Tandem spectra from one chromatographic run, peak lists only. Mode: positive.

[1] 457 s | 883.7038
#mz, abundance %
883.7037, 100.0
865.6925, 15.2
627.4636, 11.7
399.3268, 5.7
589.4846, 4.1
467.3746, 3.3
711.5981, 2.8
783.6130, 1.6
609.4534, 1.5
769.5960, 1.4
880.9017, 1.0
277.2166, 1.0
837.6909, 1.0
645.4714, 0.9
767.6207, 0.9
313.2766, 0.9
455.3580, 0.9
553.4258, 0.8
847.6801, 0.8
381.3153, 0.7
867.7170, 0.7
743.5836, 0.7
759.5789, 0.7
571.4398, 0.7
535.4152, 0.6
729.6127, 0.6
524.4802, 0.6
603.4726, 0.5
527.3725, 0.5

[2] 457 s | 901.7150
#mz, abundance %
901.7202, 100.0
883.7023, 31.5
645.4727, 11.8
467.3737, 10.8
729.6017, 5.7
867.7108, 4.3
865.6911, 3.9
761.6097, 3.8
627.4641, 3.5
417.3383, 3.5
399.3270, 3.3
711.5949, 2.3
589.4879, 2.1
783.6152, 1.7
801.6347, 1.6
277.2179, 1.3
884.7076, 1.3
769.6013, 1.2
785.6339, 1.2
855.7128, 1.0
637.4654, 1.0
313.2755, 1.0

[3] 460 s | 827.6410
#mz, abundance %
827.6434, 100.0
809.6282, 25.9
545.3821, 20.3
527.3736, 4.8
533.4220, 4.7
615.4991, 4.1
791.6163, 2.6
277.2176, 1.9
453.3389, 1.6
781.6317, 1.5
471.3482, 1.4
493.3914, 1.4
667.5320, 1.3
509.3759, 1.3
655.5294, 1.2
317.2486, 1.2
783.6139, 1.1
529.3872, 0.9
339.2907, 0.9
489.3613, 0.9
703.5040, 0.9
631.4993, 0.8
713.5351, 0.8
329.2492, 0.8

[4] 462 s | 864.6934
#mz, abundance %
864.6937, 100.0
519.4432, 16.3
613.4851, 10.4
813.6668, 6.8
533.4200, 5.4
264.2667, 4.4
689.5374, 3.4
760.6418, 2.9
491.3727, 2.9
411.3120, 2.6
602.5854, 2.5
603.5376, 2.4
489.3644, 2.1
829.6505, 2.0
184.0748, 1.8
847.6557, 1.8
601.5034, 1.8
604.5972, 1.6
529.3888, 1.6
277.2168, 1.5
505.3509, 1.5
769.6022, 1.5
699.5748, 1.3
565.4076, 1.3
795.6458, 1.3
629.4835, 1.1
507.3709, 1.1
804.6375, 1.0
811.6585, 0.9
257.2132, 0.9
861.9084, 0.9
549.4103, 0.8
523.4717, 0.8
687.5155, 0.8
531.3628, 0.8
602.5191, 0.8

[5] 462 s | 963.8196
#mz, abundance %
894.7297, 100.0
878.7348, 76.8
494.3943, 52.5
493.3908, 50.0
616.5042, 44.6
600.5082, 38.3
794.6398, 34.5
876.7188, 30.6
927.7512, 25.0
612.4730, 24.6
615.4989, 24.0
945.7590, 20.8
599.5052, 19.1
787.6271, 17.3
506.3575, 17.1
490.3618, 17.0
910.7250, 16.8
489.3574, 16.7
505.3554, 16.6
770.6039, 16.5
277.2170, 14.8
754.6100, 14.5
772.6179, 13.9
261.2222, 13.2
339.2905, 12.8
810.6351, 12.5
812.6517, 11.4
611.4676, 11.2
596.4765, 10.4
628.4670, 9.8
780.6258, 9.4
892.7123, 9.3
756.6218, 9.2
530.3930, 9.2
546.3882, 9.1
492.3782, 8.6

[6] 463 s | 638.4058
#mz, abundance %
603.5266, 100.0
339.2856, 31.5
340.2937, 30.1
338.2778, 28.6
602.5241, 28.0
341.2951, 19.5
621.5356, 19.5
337.2745, 16.7
620.5312, 6.0

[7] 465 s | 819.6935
#mz, abundance %
634.5845, 100.0
184.0734, 71.7
760.6217, 25.4
801.6382, 17.7
802.6287, 14.5
636.6273, 14.4
520.3712, 13.7
576.5034, 13.5
546.3871, 12.9
604.5353, 12.4
519.3688, 10.7
633.5789, 10.6
522.3877, 10.5
784.6169, 10.4
185.0760, 10.0
630.5504, 8.6
545.3871, 8.1
521.3810, 7.0
575.5101, 6.5
186.0784, 5.7
502.3684, 5.0
537.3913, 4.9
603.5308, 4.3
548.4025, 3.7
465.3964, 3.5

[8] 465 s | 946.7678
#mz, abundance %
946.7639, 100.0
893.7240, 26.4
877.7289, 24.7
793.6339, 14.6
911.7299, 11.1
599.5038, 10.4
811.6480, 10.1
493.3890, 8.0
529.3903, 7.6
875.7126, 7.4
771.6138, 6.6
928.7520, 6.1
489.3585, 6.0
611.4678, 6.0
615.4982, 5.7
617.5076, 5.6
753.6021, 5.4
629.4784, 5.1
895.7352, 5.0
595.4718, 3.4
779.6199, 3.3
261.2215, 2.9
601.5193, 2.9
928.7106, 2.7
616.5047, 2.5
613.4840, 2.5
533.4208, 2.2
910.7385, 2.2
511.3778, 2.1
631.4914, 1.9
339.2903, 1.7
277.2169, 1.6
769.5975, 1.6
728.5514, 1.4
929.7396, 1.3
787.6144, 1.3

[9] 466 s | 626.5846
#mz, abundance %
626.5852, 100.0
262.2538, 37.4
591.5258, 33.2
328.2938, 10.2
608.5753, 9.9
338.2779, 8.8
327.2885, 6.8
264.2683, 6.7
329.2967, 6.5
339.2811, 6.4
250.2544, 4.7
280.2636, 4.7
337.2734, 4.3
609.5333, 3.6
596.5720, 2.3
589.5211, 1.5
326.2767, 1.5
340.2878, 1.3
245.2266, 1.2
282.2794, 1.1

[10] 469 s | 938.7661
#mz, abundance %
938.7653, 100.0
853.7297, 31.6
467.3737, 27.0
575.5046, 19.8
869.7239, 17.8
507.3887, 14.0
920.7554, 12.2
613.4832, 11.8
591.4987, 10.8
589.4833, 10.0
491.3740, 8.0
313.2743, 7.5
851.7154, 6.5
597.4883, 6.0
573.4881, 5.9
489.3581, 5.3
547.4000, 4.9
531.4073, 4.7
745.5985, 4.6
769.6358, 4.1
631.4913, 3.8
453.3579, 3.7
629.4763, 3.5
727.5886, 3.3
277.2168, 3.1
479.3704, 2.8
647.4874, 2.8
787.6436, 2.7
505.3564, 2.7
935.7862, 2.6
261.2217, 2.4
755.6245, 2.3
529.3919, 2.3
263.2370, 2.3
577.5176, 2.3
785.6269, 2.2

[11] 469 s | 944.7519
#mz, abundance %
944.7427, 100.0
615.4980, 23.9
893.7244, 18.7
909.7184, 17.3
627.4627, 9.8
599.5040, 7.3
611.4678, 6.9
926.7285, 6.9
891.7043, 6.6
613.4819, 5.6
277.2165, 5.3
629.4798, 5.0
856.6360, 4.2
645.4721, 3.6
875.7142, 3.2
597.4882, 2.8
927.7290, 2.2
631.4918, 1.9
601.5193, 1.8
809.6274, 1.7
814.5923, 1.6
179.1436, 1.5
908.7150, 1.5
647.4814, 1.3
617.5109, 1.3
575.5010, 1.3
644.4587, 1.1
743.6132, 1.1
786.6331, 1.0
351.2561, 1.0
261.2230, 0.9
646.4773, 0.9
603.5277, 0.9
339.2890, 0.9
892.7366, 0.8
793.6403, 0.8

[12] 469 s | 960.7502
#mz, abundance %
960.7502, 100.0
575.5042, 23.4
891.7082, 18.2
601.5189, 15.0
909.7177, 9.1
599.5036, 8.3
629.4766, 7.0
627.4618, 6.0
611.4670, 5.2
943.7206, 4.9
653.4754, 4.3
925.7119, 3.9
545.3839, 3.0
491.3738, 2.9
875.7139, 2.8
942.7350, 2.6
873.6969, 2.4
573.4877, 2.4
337.2750, 2.2
645.4732, 2.2
609.4540, 2.2
507.4051, 2.0
907.7036, 1.8
957.6961, 1.6
493.3893, 1.4
273.1859, 1.3
771.6161, 1.3
313.2752, 1.3
515.3754, 1.3
825.6320, 1.3
635.4636, 1.2
823.6425, 1.2
643.4595, 1.1
559.3981, 1.1
655.4941, 1.0
531.4062, 1.0

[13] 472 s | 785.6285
#mz, abundance %
785.6354, 100.0
767.6602, 68.4
605.6084, 24.7
613.4848, 16.9
264.2700, 12.1
265.2729, 8.0
491.4109, 8.0
587.5977, 7.4
505.3896, 5.5
604.6044, 4.9
503.3734, 3.4
623.6194, 3.2
277.2165, 2.1

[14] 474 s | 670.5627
#mz, abundance %
670.5538, 100.0
551.5004, 94.4
397.2949, 51.9
652.6024, 7.6
652.4749, 5.1
340.2942, 5.0
652.5438, 4.8
313.2739, 4.2
314.2545, 3.1
425.3272, 3.0
339.2891, 2.9
264.2691, 2.8

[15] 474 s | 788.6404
#mz, abundance %
788.6392, 100.0
491.3736, 24.0
184.0732, 19.3
599.5025, 9.7
771.6110, 6.6
603.5344, 5.1
489.3557, 3.4
493.3888, 2.8
616.5025, 2.2
506.3561, 2.1
185.0756, 1.9
770.6313, 1.7
753.6039, 1.6
505.3544, 1.5
494.3972, 1.5
277.2164, 0.9
615.4982, 0.8
602.5223, 0.8
532.4067, 0.8
515.3707, 0.7

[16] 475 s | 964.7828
#mz, abundance %
964.7792, 100.0
879.7448, 22.8
895.7392, 17.5
493.3891, 16.8
601.5198, 14.3
617.5143, 10.1
946.7700, 8.9
615.4984, 7.4
613.4822, 7.0
491.3728, 6.6
877.7280, 6.5
507.3655, 6.1
795.6506, 5.8
771.6147, 4.4
535.4359, 3.8
547.4717, 3.7
599.5043, 3.7
631.4901, 3.6
629.4763, 3.5
545.3824, 3.3
597.4881, 3.3
533.4201, 3.1
489.3567, 3.1
339.2896, 3.1
277.2155, 3.0
529.3853, 2.9
813.6619, 2.9
603.5299, 2.6
505.3506, 2.4
479.3718, 2.4
611.4675, 2.3
911.7318, 2.3
811.6439, 2.2
913.7469, 2.1
261.2208, 2.1
495.4042, 2.1

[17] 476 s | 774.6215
#mz, abundance %
774.6199, 100.0
633.5812, 73.2
501.3582, 28.8
757.5964, 27.9
477.3582, 13.7
575.5042, 7.4
184.0736, 5.5
756.6213, 3.5
475.3423, 2.4
313.2745, 2.3
503.3749, 2.2

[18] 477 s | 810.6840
#mz, abundance %
792.6716, 100.0
184.0733, 50.8
630.6160, 40.1
264.2690, 27.8
612.6105, 14.2
751.5826, 5.8
775.6374, 5.6
648.6310, 5.1
530.3934, 5.0
600.6076, 4.4
603.5333, 4.2
614.6240, 4.1
529.3892, 3.3

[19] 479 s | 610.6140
#mz, abundance %
575.5046, 100.0
313.2731, 55.0
337.2742, 42.8
577.5193, 11.4
339.2882, 9.8
265.2696, 7.3
593.5171, 6.2
263.2403, 5.3
311.2646, 3.7
239.2358, 3.2

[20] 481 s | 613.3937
#mz, abundance %
578.5235, 100.0
313.2755, 17.9
340.2937, 16.3
339.2897, 16.0
314.2780, 15.2
577.5203, 12.8
596.5356, 3.5

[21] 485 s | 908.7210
#mz, abundance %
908.7188, 100.0
547.4713, 20.9
503.3737, 10.9
451.3420, 7.4
491.3726, 6.1
439.3425, 5.6
465.3576, 3.5
517.3887, 3.5
523.4711, 3.2
477.3571, 3.0
285.2416, 2.2
529.3882, 1.7
905.8377, 1.7
890.7012, 1.4
337.2733, 1.2
549.4878, 1.2
663.4845, 1.2
611.4550, 1.0
263.2364, 1.0
537.3814, 0.9
545.3832, 0.8
628.4627, 0.8
563.4678, 0.8
505.3879, 0.7
511.3623, 0.7
748.6061, 0.7
211.2059, 0.7
437.3248, 0.6

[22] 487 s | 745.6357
#mz, abundance %
745.6277, 100.0
467.4100, 23.7
573.4863, 21.5
489.3880, 18.9
489.3600, 18.8
261.2203, 17.3
463.3424, 11.0
727.6234, 10.3
577.5186, 7.6
517.4264, 5.9
545.4544, 5.5
313.2727, 4.1
243.2091, 3.5
317.2475, 3.2
604.5366, 3.0
603.5389, 2.8
499.4544, 2.7
743.2526, 1.8
149.1330, 1.7
465.3596, 1.5
577.5450, 1.4
604.5640, 1.3
415.3492, 1.1
229.1801, 1.1
151.0761, 1.1
121.1051, 1.0
339.2851, 0.9
159.1182, 0.9
155.1440, 0.9
233.2241, 0.9
461.3538, 0.8
135.1177, 0.8
429.3236, 0.8
163.1469, 0.8
239.2362, 0.8
435.3078, 0.8

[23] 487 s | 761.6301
#mz, abundance %
761.6231, 100.0
589.4828, 44.9
467.4097, 41.8
505.3886, 38.9
277.2164, 16.9
743.6146, 12.3
561.4513, 9.0
533.4199, 7.2
184.0738, 5.6
637.5073, 2.4
477.3574, 2.3
259.2060, 2.2
603.5350, 2.2
617.5122, 2.0
479.3652, 1.9
421.2940, 1.4
239.2359, 1.4
571.4781, 1.4

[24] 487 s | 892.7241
#mz, abundance %
892.7235, 100.0
547.4733, 22.0
613.4839, 14.4
841.6928, 10.7
561.4518, 6.9
717.5663, 6.1
491.3745, 3.2
439.3423, 2.8
629.4761, 2.6
823.6808, 2.5
857.6838, 2.3
489.3593, 2.0
874.7067, 1.6
277.2165, 1.6
577.4442, 1.3
727.5814, 1.2
619.4595, 1.2
477.3596, 1.2
647.4855, 1.2
529.3897, 1.1
549.4883, 1.0
285.2427, 0.9
839.6754, 0.8
463.3786, 0.8
601.4501, 0.8
875.6902, 0.8
758.6180, 0.8
611.4628, 0.8
530.3953, 0.8
337.2760, 0.8
551.5048, 0.8
615.4930, 0.7
585.4868, 0.7
293.2133, 0.7
465.3579, 0.7
599.5073, 0.7

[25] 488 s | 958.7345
#mz, abundance %
958.7375, 100.0
599.5037, 24.5
491.3741, 12.8
543.4050, 6.5
573.4877, 5.2
531.4048, 4.8
834.6459, 3.9
537.3770, 3.8
337.2745, 3.5
501.3546, 2.9
557.4202, 2.6
788.6375, 2.6
563.3940, 2.5
489.3570, 2.4
551.3945, 2.2
882.7145, 1.9
661.4697, 1.8
461.3619, 1.6
823.6467, 1.6
263.2370, 1.4
940.7265, 1.3
848.6627, 1.3
837.6611, 1.2
900.7272, 1.2
515.3738, 1.1
529.3893, 1.0
864.7073, 1.0
907.7083, 1.0
575.5048, 0.9
627.4644, 0.9
889.6923, 0.9
781.5983, 0.9
854.6916, 0.9
771.6144, 0.8

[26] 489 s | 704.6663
#mz, abundance %
704.6705, 100.0
184.0728, 18.9
59.0645, 18.8
355.2887, 10.7
628.5922, 10.4
491.4102, 9.7
381.2916, 9.2
463.3776, 8.2
687.5421, 7.9
686.5399, 7.9
517.4288, 7.8
603.5319, 6.8
489.3851, 6.3
686.4708, 6.0
407.3137, 5.7
599.4980, 5.6
185.0810, 5.4
313.2836, 5.4
532.4059, 5.2
84.0473, 4.7
563.5183, 4.5
383.3029, 4.4
702.4195, 4.0
356.2856, 3.9
668.5916, 3.9
627.5275, 3.8
544.4021, 3.5
339.2875, 3.5
215.1829, 3.3
435.3572, 3.2
433.3338, 3.2
262.2522, 3.1
603.5596, 2.8
589.5272, 2.8
289.2559, 2.6
409.3219, 2.3

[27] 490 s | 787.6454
#mz, abundance %
787.6451, 100.0
615.4976, 25.7
493.4249, 20.7
505.3882, 13.6
769.6338, 12.8
184.0732, 5.7
277.2172, 5.6
531.4021, 5.5
587.4691, 4.3
589.4828, 3.4
533.4201, 2.3
559.4349, 2.0
507.4040, 1.5
561.4490, 1.4
577.5157, 1.4
663.5253, 1.3
647.5248, 1.3
597.4876, 1.2
259.2065, 1.2
687.5586, 1.1
503.3725, 1.1
559.4679, 1.0
649.5311, 1.0
475.3806, 0.9
477.3898, 0.8
333.2401, 0.8

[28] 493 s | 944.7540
#mz, abundance %
944.7563, 100.0
769.6003, 36.9
613.4846, 31.2
599.5049, 20.8
893.7259, 18.0
489.3593, 10.2
629.4802, 8.6
875.7151, 6.7
529.3909, 6.0
909.7175, 5.2
647.4877, 3.4
927.7275, 3.0
491.3748, 3.0
277.2175, 2.8
809.6278, 2.3
779.6193, 2.1
515.4106, 2.1
941.7598, 2.0
615.4992, 2.0
585.4884, 1.9
337.2752, 1.9
891.7086, 1.8
433.3317, 1.7
645.4720, 1.6
293.2112, 1.5
926.7455, 1.5
601.5175, 1.4
892.7399, 1.4
865.7328, 1.4
627.4640, 1.3
547.4006, 1.3
597.4875, 1.3
751.5881, 1.3
611.4697, 1.2
263.2387, 1.2
671.4881, 1.1

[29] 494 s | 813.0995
#mz, abundance %
632.6258, 100.0
264.2675, 43.6
265.2725, 39.6
650.6362, 24.6
631.6229, 23.6
634.6450, 18.7
630.6233, 13.9
530.3915, 12.2
266.2747, 11.1
620.6236, 10.5
649.6318, 10.5
529.3911, 10.0
633.6410, 7.8
602.5141, 7.1
253.2712, 6.3
619.6185, 6.0
532.4061, 5.9
283.2804, 5.7
491.3721, 5.7
613.4865, 5.7
601.5254, 5.6
493.3928, 5.4
491.3933, 5.3
777.6453, 5.3
761.6520, 5.0
795.6440, 5.0
810.1201, 4.9
648.6349, 4.8
794.6497, 4.6
603.5294, 4.6
483.4340, 4.4
795.6724, 4.4
252.2660, 4.1
591.4893, 4.0
482.4270, 3.9
531.4056, 3.8

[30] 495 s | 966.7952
#mz, abundance %
806.5998, 100.0
820.6147, 37.3
854.6220, 21.1
805.5928, 20.3
794.6005, 18.2
897.7514, 18.0
495.4053, 13.5
881.7590, 12.6
603.5315, 10.6
549.4882, 8.9
878.6202, 8.6
948.7750, 7.6
906.7117, 6.3
599.5056, 5.9
613.4844, 5.7
605.5441, 5.2
915.7592, 5.2
604.5375, 4.6
948.7111, 4.6
819.6171, 4.4
617.5139, 4.3
619.5370, 4.1
931.7293, 4.1
853.6196, 4.0
840.6096, 3.9
633.5012, 3.6
949.7158, 3.5
491.3737, 3.4
507.3666, 3.4
822.5995, 3.2
615.4933, 3.1

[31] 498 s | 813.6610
#mz, abundance %
813.6628, 100.0
795.6633, 26.3
613.4838, 20.7
519.4409, 10.9
533.4203, 6.2
184.0740, 5.7
633.6359, 5.1
531.4014, 2.9
264.2699, 2.2
277.2170, 2.2
595.4720, 2.0
557.4534, 1.6
615.6303, 1.5
265.2716, 1.5
615.4957, 1.5
628.5363, 1.3
521.4442, 1.2
689.5341, 1.2
673.5380, 1.1
713.5709, 1.1
811.0864, 1.1
557.4200, 1.1
539.4464, 1.0
257.2112, 0.9
385.3485, 0.9

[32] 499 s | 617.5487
#mz, abundance %
262.2541, 100.0
263.2578, 89.0
599.5967, 27.6
280.2645, 14.9
617.5471, 12.6
281.2690, 12.5
264.2701, 11.9
250.2545, 10.1
265.2725, 9.7
251.2579, 6.8
587.5958, 6.7
615.6300, 4.4
599.5023, 4.4
135.1176, 3.5
615.5459, 3.2

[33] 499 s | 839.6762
#mz, abundance %
839.6801, 100.0
821.6691, 15.3
613.4838, 11.2
545.4559, 6.9
559.4384, 6.2
780.6202, 5.1
611.4668, 2.7
656.6254, 2.3
739.5880, 2.2
557.4569, 1.4
277.2165, 1.4
561.4546, 1.2
595.4738, 1.1
659.6512, 0.7
698.6191, 0.7
699.5555, 0.6
779.6126, 0.6
539.4471, 0.6
837.0057, 0.6
521.4389, 0.6
725.5729, 0.6
631.4943, 0.5
629.4771, 0.5
667.5663, 0.5

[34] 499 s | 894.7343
#mz, abundance %
894.7383, 100.0
719.5845, 23.3
549.4891, 18.8
615.4997, 10.3
561.4530, 8.5
843.7083, 8.5
491.3741, 7.1
587.4688, 6.3
589.4832, 4.9
876.7183, 4.8
463.3443, 4.4
614.4863, 4.1
277.2175, 3.3
631.4958, 2.2
613.4825, 2.1
825.7017, 2.0
531.4045, 1.9
477.3583, 1.8
780.6215, 1.5
600.5095, 1.5
577.4485, 1.4
859.7078, 1.3
503.3735, 1.3
603.4651, 1.3
505.3891, 1.2
293.2118, 1.2
605.4794, 1.0
493.3916, 0.8
599.5057, 0.8
891.9026, 0.8

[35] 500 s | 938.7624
#mz, abundance %
938.7624, 100.0
577.5206, 20.8
869.7238, 20.0
920.7407, 7.0
613.4828, 5.7
587.4681, 4.0
491.3737, 4.0
853.7280, 3.4
517.3881, 3.3
631.4925, 3.1
275.2013, 2.8
467.3738, 2.7
493.3891, 2.5
851.7119, 2.3
547.4004, 2.0
887.7309, 1.9
521.3848, 1.9
575.5043, 1.8
313.2747, 1.7
605.4775, 1.7
903.7246, 1.6
629.4771, 1.4
505.3912, 1.4
647.4886, 1.4
551.5037, 1.3
747.6137, 1.3
935.7836, 1.3
579.5289, 1.2
479.3734, 1.2
578.5209, 1.1
453.3603, 1.1
531.4054, 1.0
552.5073, 1.0
339.2906, 1.0
803.6370, 1.0
593.5157, 1.0

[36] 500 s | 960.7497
#mz, abundance %
960.7524, 100.0
575.5052, 28.9
599.5048, 26.2
491.3747, 23.6
601.5201, 15.4
537.3796, 7.5
551.3958, 7.5
533.4197, 6.7
531.4057, 5.9
337.2745, 5.3
891.7092, 4.8
545.4197, 4.5
543.4054, 4.2
909.7214, 4.1
503.3747, 3.7
653.4791, 3.7
834.6462, 3.6
957.6968, 3.3
629.4779, 2.9
461.3637, 2.9
563.3954, 2.8
848.6655, 2.8
825.6373, 2.6
263.2378, 2.5
663.4821, 2.4
517.3907, 2.2
849.6956, 2.1
557.4173, 2.0
489.3587, 2.0
493.3901, 2.0
339.2900, 1.7
559.4360, 1.6
229.1436, 1.6
313.2751, 1.6
505.3922, 1.6
529.3905, 1.5

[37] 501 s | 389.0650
#mz, abundance %
195.0370, 100.0
116.9690, 34.5
371.0559, 15.6
134.9794, 5.2
389.0674, 4.1

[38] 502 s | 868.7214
#mz, abundance %
868.7216, 100.0
523.4738, 21.6
561.4517, 10.6
589.4854, 8.9
817.6931, 6.1
693.5676, 4.6
467.3738, 3.6
439.3435, 3.3
850.6953, 2.6
577.4486, 1.8
605.4783, 1.8
505.3909, 1.5
477.3605, 1.5
277.2178, 1.5
851.6557, 1.4
683.6047, 1.4
852.6964, 1.3
601.5195, 1.1
313.2760, 1.0
612.4715, 1.0
577.5104, 0.9
734.6139, 0.8
533.4257, 0.8
285.2444, 0.8
451.3548, 0.8
506.4051, 0.8
623.4932, 0.7
865.9420, 0.7
478.3695, 0.7
493.3828, 0.7
293.2126, 0.7

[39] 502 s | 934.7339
#mz, abundance %
934.7347, 100.0
575.5041, 32.5
491.3736, 10.2
467.3730, 8.1
543.4056, 5.0
549.4874, 4.8
810.6475, 4.7
764.6414, 3.4
531.4046, 3.3
501.3578, 3.3
537.3796, 3.1
313.2749, 3.0
519.4045, 2.7
507.4044, 2.7
563.3942, 2.5
489.3581, 2.4
465.3568, 2.3
477.3576, 2.1
337.2741, 2.0
513.3810, 1.9
539.3954, 1.8
551.3964, 1.8
557.4212, 1.7
931.7631, 1.6
799.6487, 1.6
533.4224, 1.6
661.4716, 1.5
824.6594, 1.4
437.3633, 1.4
527.3915, 1.3
916.7245, 1.3
515.3738, 1.1
461.3630, 1.1
263.2383, 1.0

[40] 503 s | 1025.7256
#mz, abundance %
1025.7316, 100.0
807.6117, 20.2
793.5975, 20.1
741.5636, 17.7
787.5725, 6.7
801.5853, 5.8
859.5883, 4.0
740.5544, 1.7
625.5165, 1.3
849.6685, 1.2
835.6257, 1.1
813.5890, 1.0
743.5844, 1.0
972.7581, 0.9
865.6141, 0.9
831.6003, 0.8
603.5389, 0.8
606.5533, 0.8
597.4854, 0.8
712.5637, 0.8
739.5496, 0.8
711.5551, 0.8
836.6140, 0.8
580.5336, 0.7
765.6039, 0.7
789.5883, 0.7
767.5880, 0.7
1022.4907, 0.6

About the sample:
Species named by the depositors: Homo sapiens/Rattus norvegicus
Method: QTOF positive mode
Study: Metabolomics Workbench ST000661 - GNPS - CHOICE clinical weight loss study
